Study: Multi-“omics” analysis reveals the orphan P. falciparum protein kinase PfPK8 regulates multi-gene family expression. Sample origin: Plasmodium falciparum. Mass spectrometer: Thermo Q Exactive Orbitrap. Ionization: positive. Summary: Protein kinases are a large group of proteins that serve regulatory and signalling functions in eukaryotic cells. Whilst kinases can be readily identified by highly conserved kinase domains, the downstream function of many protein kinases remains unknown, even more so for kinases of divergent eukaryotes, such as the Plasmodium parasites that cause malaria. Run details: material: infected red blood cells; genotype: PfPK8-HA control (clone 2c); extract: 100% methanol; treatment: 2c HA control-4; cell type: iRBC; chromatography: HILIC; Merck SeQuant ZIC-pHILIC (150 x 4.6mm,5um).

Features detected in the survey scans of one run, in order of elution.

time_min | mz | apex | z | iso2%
10.55 | 152.037 | 7.9e5 | - | -
10.55 | 1192.163 | 7.2e5 | 3 | -
10.55 | 1192.998 | 5.7e5 | 2 | -
10.55 | 845.342 | 4.9e5 | - | -
10.56 | 835.853 | 9.8e5 | - | -
10.56 | 734.277 | 3.2e5 | - | -
10.58 | 284.164 | 4.9e5 | - | -
10.59 | 88.076 | 7.1e5 | - | -
10.61 | 681.518 | 7.0e5 | - | -
10.61 | 697.544 | 3.9e5 | - | -
10.62 | 241.075 | 4.5e5 | - | -
10.64 | 1083.441 | 3.4e5 | - | -
10.64 | 166.086 | 3.2e5 | - | -
10.65 | 607.240 | 4.5e5 | - | -
10.65 | 469.339 | 3.6e5 | - | -
10.65 | 845.842 | 3.3e5 | - | -
10.65 | 251.165 | 2.8e5 | - | -
10.67 | 475.222 | 7.8e5 | - | -
10.67 | 299.221 | 4.6e5 | - | -
10.67 | 239.160 | 4.3e5 | - | -
10.67 | 678.348 | 4.1e5 | - | -
10.67 | 964.892 | 3.9e5 | - | -
10.67 | 452.192 | 1.5e5 | - | -
10.69 | 462.348 | 4.9e5 | 2 | -
10.69 | 846.400 | 2.8e5 | - | -
10.69 | 509.418 | 2.4e5 | - | -
10.70 | 130.050 | 5.5e5 | - | -
10.70 | 231.170 | 4.1e5 | - | -
10.70 | 250.118 | 3.7e5 | - | -
10.70 | 372.198 | 3.4e5 | - | -
10.70 | 244.154 | 3.1e5 | - | -
10.70 | 101.071 | 2.3e5 | - | -
10.70 | 755.255 | 2.1e5 | - | -
10.70 | 557.267 | 1.2e5 | - | -
10.72 | 146.081 | 7.3e5 | - | -
10.72 | 327.206 | 2.9e5 | - | -
10.72 | 740.283 | 2.8e5 | - | -
10.72 | 190.107 | 2.5e5 | - | -
10.72 | 233.915 | 1.1e5 | - | -
10.73 | 499.241 | 6.7e5 | 1 | -
10.73 | 660.276 | 1.6e5 | - | -
10.73 | 456.218 | 1.4e5 | - | -
10.75 | 622.286 | 8.0e5 | 1 | -
10.75 | 556.264 | 6.2e5 | - | -
10.75 | 409.212 | 2.8e5 | - | -
10.75 | 485.333 | 2.7e5 | - | -
10.75 | 355.222 | 1.6e5 | - | -
10.75 | 348.774 | 1.4e5 | - | -
10.75 | 318.190 | 1.4e5 | - | -
10.77 | 813.684 | 4.2e5 | - | -
10.77 | 521.168 | 1.8e5 | - | -
10.77 | 412.304 | 1.8e5 | - | -
10.77 | 472.175 | 1.4e5 | - | -
10.77 | 393.290 | 1.1e5 | - | -
10.78 | 265.180 | 2.0e5 | - | -
10.80 | 422.178 | 9.3e5 | 1 | -
10.80 | 815.699 | 6.4e5 | - | -
10.80 | 239.138 | 6.1e5 | - | -
10.80 | 211.593 | 5.2e5 | - | -
10.80 | 788.613 | 4.8e5 | 1 | -
10.80 | 319.169 | 4.7e5 | - | -
10.80 | 169.086 | 3.9e5 | - | -
10.80 | 276.119 | 3.9e5 | - | -
10.80 | 221.092 | 3.5e5 | - | -
10.80 | 271.319 | 3.2e5 | - | -
10.80 | 339.252 | 3.2e5 | 2 | -
10.80 | 762.598 | 2.9e5 | - | -
10.80 | 283.070 | 2.8e5 | - | -
10.80 | 332.182 | 2.3e5 | - | -
10.80 | 644.268 | 2.2e5 | - | -
10.80 | 158.154 | 2.1e5 | - | -
10.80 | 734.568 | 2.0e5 | - | -
10.80 | 228.268 | 2.0e5 | - | -
10.80 | 100.112 | 1.9e5 | - | -
10.80 | 133.072 | 1.9e5 | - | -
10.80 | 246.134 | 1.9e5 | - | -
10.80 | 297.145 | 1.8e5 | - | -
10.80 | 359.217 | 1.5e5 | - | -
10.80 | 515.224 | 1.5e5 | - | -
10.80 | 362.217 | 1.5e5 | - | -
10.80 | 146.165 | 1.5e5 | - | -
10.80 | 529.168 | 1.4e5 | - | -
10.80 | 307.213 | 1.3e5 | - | -
10.80 | 747.572 | 1.3e5 | - | -
10.80 | 172.152 | 1.2e5 | - | -
10.80 | 451.328 | 1.2e5 | - | -
10.82 | 245.149 | 2.8e5 | - | -
10.82 | 814.687 | 2.3e5 | - | -
10.82 | 283.126 | 1.7e5 | - | -
10.82 | 444.160 | 1.3e5 | - | -
10.83 | 463.217 | 2.8e5 | - | -
10.83 | 358.234 | 1.6e5 | - | -
10.83 | 299.044 | 1.4e5 | - | -
10.83 | 133.099 | 1.3e5 | - | -
10.85 | 263.196 | 3.6e5 | - | -
10.85 | 816.702 | 2.9e5 | 1 | -
10.85 | 400.182 | 2.8e5 | - | -
10.85 | 599.400 | 2.4e5 | - | -
10.85 | 417.198 | 1.4e5 | - | -
10.87 | 281.113 | 1.3e5 | - | -
10.87 | 362.156 | 1.2e5 | - | -
10.88 | 192.598 | 3.6e5 | - | -
10.88 | 746.569 | 3.0e5 | - | -
10.88 | 307.044 | 2.6e5 | - | -
10.88 | 340.315 | 2.6e5 | - | -
10.88 | 546.303 | 1.8e5 | 1 | -
10.88 | 277.731 | 1.5e5 | - | -
10.88 | 320.170 | 1.3e5 | - | -
10.88 | 455.249 | 1.2e5 | - | -
10.88 | 212.122 | 1.2e5 | - | -
10.90 | 171.113 | 8.4e5 | 1 | -
10.90 | 422.144 | 8.0e5 | 1 | -
10.90 | 511.288 | 3.3e5 | - | -
10.90 | 761.588 | 2.8e5 | - | -
10.90 | 291.070 | 2.7e5 | - | -
10.90 | 366.187 | 2.4e5 | - | -
10.90 | 526.373 | 2.4e5 | - | -
10.90 | 428.151 | 2.0e5 | - | -
10.90 | 343.190 | 1.8e5 | - | -
10.90 | 114.091 | 1.8e5 | - | -
10.90 | 176.066 | 1.8e5 | - | -
10.90 | 334.259 | 1.6e5 | - | -
10.90 | 213.178 | 1.5e5 | - | -
10.90 | 351.251 | 1.4e5 | - | -
10.90 | 244.264 | 1.4e5 | - | -
10.90 | 217.082 | 1.3e5 | - | -
10.90 | 389.255 | 1.2e5 | - | -
10.90 | 446.237 | 1.1e5 | - | -
10.90 | 230.113 | 1.1e5 | - | -
10.90 | 226.180 | 1.1e5 | - | -
10.92 | 144.982 | 9.4e5 | - | -
10.92 | 235.092 | 6.2e5 | - | -
10.92 | 349.264 | 5.6e5 | 2 | -
10.92 | 166.050 | 5.5e5 | - | -
10.92 | 114.055 | 2.6e5 | - | -
10.92 | 232.154 | 2.2e5 | - | -
10.92 | 790.628 | 1.8e5 | - | -
10.92 | 186.136 | 1.4e5 | - | -
10.92 | 356.756 | 1.2e5 | - | -
10.93 | 154.084 | 6.6e5 | - | -
10.93 | 132.110 | 5.0e5 | - | -
10.93 | 340.216 | 4.9e5 | 2 | -
10.93 | 151.096 | 3.9e5 | - | -
10.93 | 171.102 | 2.6e5 | - | -
10.93 | 133.086 | 2.5e5 | - | -
10.93 | 239.126 | 2.0e5 | - | -
10.93 | 132.118 | 1.9e5 | - | -
10.93 | 334.185 | 1.7e5 | - | -
10.93 | 220.629 | 1.6e5 | - | -
10.93 | 206.139 | 1.6e5 | - | -
10.93 | 787.668 | 1.5e5 | - | -
10.93 | 192.123 | 1.2e5 | - | -
10.93 | 211.144 | 1.1e5 | - | -
10.95 | 462.232 | 2.6e5 | - | -
10.95 | 343.306 | 2.6e5 | - | -
10.95 | 440.187 | 2.0e5 | - | -
10.95 | 453.276 | 1.8e5 | - | -
10.95 | 212.128 | 1.1e5 | - | -
10.95 | 163.075 | 1.1e5 | - | -
10.97 | 471.220 | 1.1e5 | - | -
10.98 | 204.123 | 7.5e5 | 1 | -
10.98 | 216.179 | 1.4e5 | - | -
10.98 | 257.074 | 1.4e5 | - | -
10.98 | 477.138 | 1.3e5 | - | -
11.00 | 327.166 | 1.6e5 | - | -
11.02 | 439.182 | 6.8e5 | - | -
11.02 | 221.113 | 3.3e5 | - | -
11.02 | 461.164 | 2.8e5 | 1 | -
11.02 | 189.160 | 1.6e5 | - | -
11.02 | 196.133 | 1.2e5 | - | -
11.03 | 412.183 | 1.4e5 | - | -
11.05 | 269.111 | 2.2e5 | - | -
11.05 | 412.711 | 1.4e5 | 2 | -
11.07 | 161.091 | 6.1e5 | - | -
11.08 | 247.129 | 7.9e5 | - | -
11.08 | 304.175 | 1.7e5 | - | -
11.08 | 183.074 | 1.1e5 | - | -
11.10 | 162.076 | 9.8e5 | - | -
11.10 | 398.202 | 2.6e5 | - | -
11.12 | 299.154 | 1.8e5 | - | -
11.12 | 177.076 | 1.8e5 | - | -
11.12 | 195.065 | 1.1e5 | - | -
11.14 | 295.129 | 2.3e5 | - | -
11.15 | 356.143 | 9.0e5 | - | -
11.15 | 191.103 | 4.7e5 | - | -
11.15 | 229.118 | 1.2e5 | - | -
11.17 | 86.096 | 4.5e5 | - | -
11.17 | 372.117 | 3.3e5 | - | -
11.17 | 217.069 | 3.3e5 | - | -
11.17 | 242.284 | 3.1e5 | 1 | -
11.17 | 378.128 | 1.6e5 | - | -
11.17 | 235.173 | 1.6e5 | - | -
11.17 | 233.042 | 1.2e5 | - | -
11.17 | 163.075 | 1.1e5 | - | -
11.18 | 340.303 | 5.6e5 | 2 | -
11.18 | 340.203 | 2.9e5 | 2 | -
11.18 | 335.164 | 2.9e5 | - | -
11.18 | 172.170 | 2.7e5 | - | -
11.18 | 100.112 | 2.2e5 | - | -
11.18 | 159.149 | 1.8e5 | - | -
